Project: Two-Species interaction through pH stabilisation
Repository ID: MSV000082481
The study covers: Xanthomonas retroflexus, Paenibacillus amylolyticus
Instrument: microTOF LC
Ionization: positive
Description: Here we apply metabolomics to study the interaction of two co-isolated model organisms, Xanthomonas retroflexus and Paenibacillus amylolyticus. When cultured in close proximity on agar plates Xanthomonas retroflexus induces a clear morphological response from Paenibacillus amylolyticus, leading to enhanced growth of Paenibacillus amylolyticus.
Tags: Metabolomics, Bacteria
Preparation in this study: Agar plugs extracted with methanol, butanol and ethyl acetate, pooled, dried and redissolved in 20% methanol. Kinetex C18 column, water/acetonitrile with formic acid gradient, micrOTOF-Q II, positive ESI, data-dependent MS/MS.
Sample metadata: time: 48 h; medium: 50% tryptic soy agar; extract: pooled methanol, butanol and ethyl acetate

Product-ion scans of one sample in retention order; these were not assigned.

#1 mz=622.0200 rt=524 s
BEGIN PEAKS
mz: 274.9390, int: 1
mz: 287.9454, int: 2
mz: 289.9433, int: 2
mz: 290.9282, int: 2
mz: 331.9552, int: 3
mz: 333.9518, int: 2
mz: 351.9651, int: 4
mz: 373.9630, int: 2
mz: 393.9710, int: 6
mz: 413.9736, int: 3
mz: 415.9761, int: 2
mz: 455.9857, int: 2
mz: 457.9840, int: 1
mz: 475.9917, int: 5
mz: 477.9884, int: 7
mz: 540.0046, int: 17
mz: 541.0042, int: 1
mz: 558.0176, int: 4
mz: 622.0286, int: 100
END PEAKS

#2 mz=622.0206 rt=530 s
BEGIN PEAKS
mz: 245.9396, int: 2
mz: 269.9365, int: 2
mz: 287.9479, int: 3
mz: 289.9432, int: 3
mz: 290.9312, int: 2
mz: 291.9390, int: 2
mz: 331.9547, int: 4
mz: 351.9676, int: 2
mz: 373.9694, int: 2
mz: 393.9743, int: 5
mz: 413.9774, int: 3
mz: 415.9714, int: 2
mz: 455.9843, int: 4
mz: 457.9771, int: 2
mz: 475.9974, int: 5
mz: 477.9869, int: 9
mz: 540.0045, int: 18
mz: 541.0044, int: 2
mz: 558.0131, int: 6
mz: 622.0280, int: 100
END PEAKS

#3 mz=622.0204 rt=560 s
BEGIN PEAKS
mz: 245.9375, int: 2
mz: 287.9477, int: 2
mz: 289.9449, int: 3
mz: 309.9505, int: 2
mz: 329.9616, int: 2
mz: 331.9554, int: 3
mz: 351.9584, int: 1
mz: 393.9693, int: 4
mz: 413.9727, int: 3
mz: 415.9737, int: 2
mz: 455.9843, int: 4
mz: 475.9907, int: 4
mz: 477.9868, int: 6
mz: 478.9799, int: 2
mz: 540.0049, int: 18
mz: 541.0058, int: 3
mz: 558.0127, int: 4
mz: 622.0287, int: 100
END PEAKS

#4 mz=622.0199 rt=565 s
BEGIN PEAKS
mz: 245.9394, int: 1
mz: 247.9376, int: 2
mz: 254.9266, int: 1
mz: 269.9369, int: 2
mz: 274.9366, int: 2
mz: 289.9443, int: 2
mz: 290.9305, int: 2
mz: 309.9575, int: 1
mz: 329.9549, int: 1
mz: 331.9548, int: 4
mz: 333.9530, int: 2
mz: 351.9631, int: 2
mz: 353.9532, int: 1
mz: 373.9690, int: 1
mz: 393.9691, int: 6
mz: 395.9709, int: 1
mz: 411.9827, int: 1
mz: 413.9728, int: 4
mz: 415.9685, int: 3
mz: 455.9872, int: 4
mz: 475.9943, int: 5
mz: 477.9890, int: 8
mz: 540.0058, int: 21
mz: 541.0089, int: 2
mz: 558.0150, int: 6
mz: 622.0291, int: 100
END PEAKS

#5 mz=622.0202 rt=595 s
BEGIN PEAKS
mz: 269.9364, int: 15
mz: 287.9530, int: 8
mz: 289.9443, int: 8
mz: 331.9588, int: 14
mz: 333.9471, int: 8
mz: 351.9573, int: 17
mz: 353.9544, int: 8
mz: 393.9704, int: 18
mz: 413.9724, int: 22
mz: 455.9862, int: 19
mz: 457.9802, int: 12
mz: 475.9926, int: 23
mz: 477.9885, int: 41
mz: 540.0076, int: 100
mz: 541.0182, int: 11
mz: 558.0151, int: 26
mz: 559.0204, int: 9
END PEAKS

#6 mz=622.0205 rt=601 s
BEGIN PEAKS
mz: 186.9579, int: 2
mz: 254.9295, int: 2
mz: 269.9389, int: 2
mz: 288.9308, int: 2
mz: 289.9415, int: 3
mz: 309.9486, int: 2
mz: 331.9530, int: 3
mz: 351.9552, int: 3
mz: 393.9721, int: 7
mz: 413.9715, int: 2
mz: 415.9704, int: 3
mz: 455.9825, int: 4
mz: 475.9948, int: 5
mz: 477.9877, int: 8
mz: 478.9857, int: 2
mz: 540.0064, int: 16
mz: 540.9992, int: 2
mz: 558.0173, int: 4
mz: 619.0911, int: 2
mz: 620.0927, int: 2
mz: 622.0283, int: 100
END PEAKS

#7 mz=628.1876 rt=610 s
BEGIN PEAKS
mz: 149.0444, int: 3
mz: 207.0322, int: 6
mz: 223.0645, int: 42
mz: 224.0661, int: 7
mz: 225.0446, int: 31
mz: 226.0424, int: 5
mz: 267.0005, int: 20
mz: 268.0032, int: 5
mz: 281.0536, int: 22
mz: 282.0516, int: 3
mz: 283.0376, int: 3
mz: 285.0103, int: 41
mz: 286.0108, int: 8
mz: 287.0108, int: 5
mz: 297.0863, int: 5
mz: 299.0616, int: 52
mz: 300.0618, int: 15
mz: 301.0644, int: 6
mz: 303.0230, int: 4
mz: 341.0190, int: 11
mz: 355.0695, int: 100
mz: 356.0691, int: 30
mz: 357.0686, int: 17
mz: 359.0305, int: 29
mz: 360.0266, int: 6
mz: 371.0984, int: 12
mz: 373.0815, int: 4
mz: 429.0836, int: 7
END PEAKS

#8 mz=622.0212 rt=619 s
BEGIN PEAKS
mz: 125.9935, int: 1
mz: 204.9766, int: 1
mz: 245.9348, int: 1
mz: 267.9398, int: 1
mz: 269.9369, int: 2
mz: 274.9333, int: 1
mz: 287.9478, int: 1
mz: 289.9463, int: 2
mz: 290.9297, int: 1
mz: 291.9414, int: 1
mz: 331.9558, int: 4
mz: 333.9519, int: 1
mz: 351.9609, int: 2
mz: 352.9477, int: 1
mz: 353.9578, int: 1
mz: 391.9761, int: 1
mz: 393.9684, int: 5
mz: 413.9749, int: 3
mz: 415.9731, int: 3
mz: 455.9848, int: 3
mz: 475.9938, int: 4
mz: 477.9898, int: 7
mz: 478.9848, int: 1
mz: 540.0070, int: 17
mz: 541.0046, int: 2
mz: 558.0167, int: 4
mz: 559.0175, int: 1
mz: 622.0287, int: 100
END PEAKS

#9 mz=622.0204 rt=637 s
BEGIN PEAKS
mz: 246.9217, int: 1
mz: 267.9419, int: 1
mz: 269.9375, int: 1
mz: 289.9468, int: 2
mz: 309.9586, int: 1
mz: 331.9556, int: 4
mz: 351.9577, int: 2
mz: 373.9654, int: 2
mz: 393.9715, int: 6
mz: 413.9727, int: 3
mz: 415.9702, int: 2
mz: 455.9853, int: 4
mz: 475.9941, int: 4
mz: 477.9878, int: 6
mz: 540.0042, int: 18
mz: 541.0110, int: 2
mz: 558.0135, int: 6
mz: 622.0280, int: 100
END PEAKS

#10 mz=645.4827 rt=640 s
BEGIN PEAKS
mz: 601.3423, int: 7
mz: 602.3405, int: 4
mz: 645.4922, int: 100
END PEAKS

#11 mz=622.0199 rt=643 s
BEGIN PEAKS
mz: 227.9310, int: 1
mz: 267.9465, int: 1
mz: 269.9385, int: 2
mz: 274.9324, int: 1
mz: 287.9495, int: 1
mz: 289.9477, int: 1
mz: 290.9227, int: 1
mz: 331.9562, int: 3
mz: 333.9567, int: 1
mz: 351.9610, int: 3
mz: 352.9490, int: 2
mz: 393.9677, int: 6
mz: 413.9796, int: 3
mz: 414.9677, int: 1
mz: 415.9698, int: 3
mz: 455.9886, int: 3
mz: 457.9832, int: 1
mz: 475.9942, int: 4
mz: 477.9872, int: 5
mz: 540.0054, int: 17
mz: 541.0106, int: 2
mz: 558.0147, int: 5
mz: 622.0287, int: 100
END PEAKS

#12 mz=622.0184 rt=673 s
BEGIN PEAKS
mz: 393.9678, int: 39
mz: 413.9755, int: 21
mz: 415.9745, int: 22
mz: 475.9915, int: 29
mz: 477.9879, int: 38
mz: 540.0017, int: 100
mz: 558.0131, int: 23
END PEAKS
